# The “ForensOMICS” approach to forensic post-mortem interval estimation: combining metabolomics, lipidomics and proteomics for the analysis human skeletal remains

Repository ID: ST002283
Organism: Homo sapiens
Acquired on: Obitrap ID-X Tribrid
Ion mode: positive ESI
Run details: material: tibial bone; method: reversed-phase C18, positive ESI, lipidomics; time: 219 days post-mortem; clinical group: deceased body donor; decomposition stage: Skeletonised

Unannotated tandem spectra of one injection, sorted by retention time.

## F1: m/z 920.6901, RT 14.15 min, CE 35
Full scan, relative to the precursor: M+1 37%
very strong, 50-100%: [133.0861,165.0913,622.5814,648.6017]
strong, 20-50%: [97.1013,125.9246,129.0012,138.8404,195.1017,244.8011,418.0820,430.3796,537.5276,621.5828,650.6130]

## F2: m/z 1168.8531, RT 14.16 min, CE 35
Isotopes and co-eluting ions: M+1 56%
very strong, 50-100%: [133.0861,588.6880,752.9744]
strong, 20-50%: [143.1877,174.2057,189.0020,201.9142,312.1903,380.1000]

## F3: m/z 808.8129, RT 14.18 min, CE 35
very strong, 50-100%: [563.5417]
strong, 20-50%: [549.5256]
medium, 5-20%: [110.9537,126.8280,127.9217,169.9359,212.9816,455.7749,476.2787,565.5576,566.1812,611.7421,766.8317,802.8226]
weak, 0-5%: [88.9998]

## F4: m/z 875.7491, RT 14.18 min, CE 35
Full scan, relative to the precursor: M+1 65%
very strong, 50-100%: [165.0913]
strong, 20-50%: [429.3749]
medium, 5-20%: [575.5069,576.5089,578.5258,602.5242]
weak, 0-5%: [95.0855,109.1013,137.0966,177.0909,205.1226,317.3237,384.1227,407.4846,447.3864,552.7308,577.5158,601.5225,604.5416,643.7664,740.1847,766.3744]

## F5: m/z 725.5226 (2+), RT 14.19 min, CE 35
very strong, 50-100%: [709.6143,727.6250]
strong, 20-50%: [173.4617,429.3738,691.6038]
medium, 5-20%: [133.0859,165.0912,177.1123,197.0811,263.2010,279.1596,413.3036,425.3066,431.3180,443.3181,447.3841,673.5911,681.6189,727.4269,727.6872]
weak, 0-5%: [163.1117,178.1160,221.1388,251.1654,261.1480,352.5597,401.3079,529.4980,663.6107,667.6017,718.5116,727.9971,1095.0265,1215.8781,1303.9354,1337.2908]

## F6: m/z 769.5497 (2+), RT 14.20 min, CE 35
very strong, 50-100%: [133.0860,173.4549,173.4644]
strong, 20-50%: [177.1124,221.1388,265.1647]
medium, 5-20%: [167.7630,170.5224,175.0966,183.0210,200.5626,203.9924,212.4869,242.2580,260.1891,262.6448,318.6926,379.6750,427.7431,509.0268,548.1665,951.0812,1387.1158]

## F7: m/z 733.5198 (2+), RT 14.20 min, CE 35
very strong, 50-100%: [173.4606]
strong, 20-50%: [133.0861]
medium, 5-20%: [127.7267,136.5330,139.3376,147.7925,148.0749,148.0820,160.3233,177.1127,185.7784,203.0457,270.5256,477.3901,670.3630,858.4286]

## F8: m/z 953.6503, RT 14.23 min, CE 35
very strong, 50-100%: [109.8896,111.9461,124.8323,126.8919,213.0264,359.2511,367.3073,399.9140,436.4929,665.5193,933.4922]
strong, 20-50%: [100.9758]

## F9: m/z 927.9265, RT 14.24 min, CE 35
very strong, 50-100%: [109.1013,231.9080,278.7159,299.1644,399.9384]

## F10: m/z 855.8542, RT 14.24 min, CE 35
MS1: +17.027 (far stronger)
very strong, 50-100%: [95.0856,97.1013,179.0724,298.0229,689.4917]
strong, 20-50%: [107.0906,107.8589,109.0513,111.9159]

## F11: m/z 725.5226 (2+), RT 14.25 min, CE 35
very strong, 50-100%: [133.0861,173.4607]
strong, 20-50%: [177.1126]
medium, 5-20%: [139.5144,150.5229,155.0994,166.4829,174.3581,174.7996,175.0971,177.4493,178.4156,199.1255,221.1391,265.1657,277.9755,297.9159,307.8449,341.3416,385.3696,386.2720,389.0799,485.3000,566.0369,634.3931,691.6561,717.5109,725.5233,830.9269,916.9070,917.5748,985.5773,1168.8602,1173.5126,1212.8804,1256.9062]

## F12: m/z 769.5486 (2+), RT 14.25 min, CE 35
very strong, 50-100%: [133.0860,173.4579]
strong, 20-50%: [177.1125,199.1256,221.1388,769.5480]
medium, 5-20%: [132.7973,138.8323,148.2446,152.7799,164.5644,179.1005,180.6106,208.8056,217.9458,237.4013,243.1522,244.6090,265.1655,283.1746,309.1911,309.5717,341.3422,398.0443,508.0386,541.7895,548.2768,635.3942,761.0299,761.5388,822.3482,873.5496,960.5854]

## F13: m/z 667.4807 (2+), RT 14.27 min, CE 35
very strong, 50-100%: [173.4562,173.4657]
strong, 20-50%: [133.0860]
medium, 5-20%: [118.6156,123.2038,125.8582,141.9085,151.0529,171.3468,177.1123,185.5229,187.4203,221.1381,267.4378,311.2946,546.2108,669.4194,863.3306]

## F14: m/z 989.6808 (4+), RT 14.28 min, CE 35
very strong, 50-100%: [173.4549,173.4644,989.6780]
medium, 5-20%: [172.8009,177.1127,190.7592,234.6967,356.1711,410.7289,561.5360,593.8688,733.0916]

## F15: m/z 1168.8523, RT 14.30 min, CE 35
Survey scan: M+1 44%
very strong, 50-100%: [114.9766,401.9258,413.0848,477.6689,490.3677,584.9390,680.2553,744.6384,828.0411,894.5665]

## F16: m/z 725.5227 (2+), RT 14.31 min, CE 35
very strong, 50-100%: [173.4600]
strong, 20-50%: [133.0861]
medium, 5-20%: [177.1123,385.3692,498.9955,836.8361,879.0099,1057.4688,1084.8049,1119.8832,1170.8566,1347.5361]
weak, 0-5%: [141.8476,160.7713,172.2076,205.1419,210.5987,221.6572,243.6570,260.8071,279.9596,395.8222,465.3473,574.3788,581.5731,668.1063,730.2591,861.7289]

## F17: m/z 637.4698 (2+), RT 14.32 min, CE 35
very strong, 50-100%: [173.4640]
strong, 20-50%: [173.4545,639.5662,639.6644]
medium, 5-20%: [114.8984,120.2446,123.4819,130.6609,133.0859,146.8549,171.5578,177.1521,210.8752,212.2937,214.2193,234.0423,299.0624,434.6787,437.7829,639.3760]

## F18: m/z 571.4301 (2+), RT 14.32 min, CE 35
very strong, 50-100%: [133.0861,173.4628]
strong, 20-50%: [134.0895,177.1125,371.2286,373.2354,555.4377,573.3654]
medium, 5-20%: [115.2803,131.0702,131.4388,134.6162,135.0903,139.8274,150.3027,172.5275,173.4534,178.1160,195.3614,195.5839,210.3948,221.1388,222.1420,231.4095,239.1484,242.0514,248.9113,283.1758,324.0963,348.5120,356.2757,372.2338,429.2622,446.8161,573.4391,786.7970]

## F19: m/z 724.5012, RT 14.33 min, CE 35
very strong, 50-100%: [89.0604,511.2492]
strong, 20-50%: [87.0446,106.9966,177.2027,277.9964,315.1907,702.1445]

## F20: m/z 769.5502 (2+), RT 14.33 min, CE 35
very strong, 50-100%: [133.0861,173.4556]
strong, 20-50%: [173.4653,177.1125,221.1387,341.3430,769.5497]
medium, 5-20%: [130.1739,175.0968,199.1257,223.9573,229.6529,232.9356,271.1224,283.1764,293.3553,445.1274,761.5435,1292.5526]

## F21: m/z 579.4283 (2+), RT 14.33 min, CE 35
very strong, 50-100%: [133.0861,177.1124]
strong, 20-50%: [173.4553,173.4650,221.1387]
medium, 5-20%: [117.0913,124.0808,131.0704,142.2221,142.9610,143.1677,153.5826,155.3301,162.0845,184.1121,197.7437,199.1252,206.0441,244.3278,309.1905,313.3105,351.1358,353.2176,414.7621,441.2402,450.2740,492.4806,723.4399,741.4647,859.6413,868.9327,920.6720]
weak, 0-5%: [111.7469,112.9347,122.2121]

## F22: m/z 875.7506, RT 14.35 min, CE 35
very strong, 50-100%: [165.0914]
strong, 20-50%: [429.3752]
medium, 5-20%: [575.5070,576.5087,578.5261,602.5253,604.5405]
weak, 0-5%: [95.0856,109.1014,135.1173,137.0961,159.8103,163.0151,163.1124,297.0526,404.0808,447.3843,508.4153,521.0244,577.5236,601.5214,729.7276]

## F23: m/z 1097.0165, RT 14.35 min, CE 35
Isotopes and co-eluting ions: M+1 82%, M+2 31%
very strong, 50-100%: [105.0699,107.0857,109.1013,119.0856,121.1014,123.1169,133.0862,133.1010,149.1330,1079.7716]
strong, 20-50%: [135.1172,145.8312,147.1165,161.1324,163.1484,179.1719,186.0670,213.1381,218.2203,298.7173,300.3363,358.2507,367.1612,467.2870,475.5665,483.0842,627.2227,699.1157,705.7925,915.2704]

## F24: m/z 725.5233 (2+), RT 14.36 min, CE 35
very strong, 50-100%: [133.0860,173.4555,173.4653]
strong, 20-50%: [177.1124]
medium, 5-20%: [125.8732,166.7552,167.0435,221.1392,234.4384,265.1660,310.7621,341.3417,373.3827,501.8556,748.1828,756.9861,1220.5078]

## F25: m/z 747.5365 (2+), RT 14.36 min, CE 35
very strong, 50-100%: [173.4581]
strong, 20-50%: [133.0859]
medium, 5-20%: [177.1128,200.5234,296.7458,334.0573,441.9068,468.0701,572.8967,622.3379,1377.1801]
weak, 0-5%: [127.2935,129.2936,161.9097,173.3485,372.7316,494.0967]

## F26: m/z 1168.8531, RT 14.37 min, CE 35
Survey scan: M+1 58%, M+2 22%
very strong, 50-100%: [110.1084,133.0861,135.1548,156.9888,249.7836,313.7635,332.0707,373.7596,545.1763,779.5873,902.3119]

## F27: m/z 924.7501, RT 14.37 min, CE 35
very strong, 50-100%: [430.3817]
strong, 20-50%: [165.0911]
medium, 5-20%: [164.0833]
weak, 0-5%: [133.0861,205.1225,429.3741,889.8791]

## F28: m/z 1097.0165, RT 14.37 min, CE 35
very strong, 50-100%: [109.1011,121.1012,135.1165,145.1515,147.1167,149.1323,166.1257,168.1265,176.0992,191.1787,207.9208,410.6613,458.8312,595.3279,713.1682,904.5155]
strong, 20-50%: [107.0858,110.0506,113.0880,118.9185,119.0858,123.1173,124.0337,133.0859,133.9418]

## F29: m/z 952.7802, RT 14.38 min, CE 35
very strong, 50-100%: [430.3820]
strong, 20-50%: [165.0911]
medium, 5-20%: [164.0834]
weak, 0-5%: [249.8751,365.2515,430.4158,431.3881,590.2051,694.0718]

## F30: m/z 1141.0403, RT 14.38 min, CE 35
very strong, 50-100%: [133.0861,177.1124]
strong, 20-50%: [196.7743,204.1157,237.7515,336.2588,357.3351,641.2178]
medium, 5-20%: [138.9509]
